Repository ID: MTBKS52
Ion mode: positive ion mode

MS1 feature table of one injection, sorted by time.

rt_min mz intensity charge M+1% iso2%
11.09 141.960 4.1e1 - - -
11.09 115.966 1.9e1 - - -
11.09 288.630 1.2e1 - - -
11.10 154.988 1.5e1 - - -
11.11 596.318 2.4e1 - - -
11.11 634.207 2.0e1 - - -
11.11 287.637 1.9e1 - - -
11.11 521.986 1.1e1 - - -
11.12 635.210 4.9e1 - - -
11.12 113.964 3.4e1 - - -
11.13 619.248 2.0e1 - - -
11.13 542.315 1.4e1 - - -
11.14 452.243 3.5e1 - - -
11.14 140.996 1.8e1 - - -
11.15 128.954 2.8e1 - - -
11.15 581.288 2.4e1 - - -
11.15 156.992 1.0e1 - - -
11.15 141.964 4.3e1 - - -
11.15 632.204 3.5e1 - - -
11.15 577.276 2.8e1 - - -
11.15 558.180 2.0e1 - - -
11.17 452.254 3.9e1 - - -
11.17 412.214 2.3e1 - - -
11.17 636.203 2.2e1 - - -
11.17 101.067 1.0e1 - - -
11.18 568.242 1.9e1 - - -
11.18 526.277 9.1e0 - - -
11.19 110.020 3.7e1 - - -
11.19 186.966 3.5e1 - - -
11.19 601.268 2.3e1 - - -
11.20 532.353 3.7e1 - - -
11.20 143.963 2.8e1 - - -
11.20 117.960 1.2e1 - - -
11.20 635.203 5.0e1 - - -
11.20 139.988 2.7e1 - - -
11.20 355.288 2.2e1 - - -
11.20 286.119 1.0e1 - - -
11.22 291.197 1.2e1 - - -
11.23 523.298 6.1e1 - - -
11.23 354.275 3.8e1 - - -
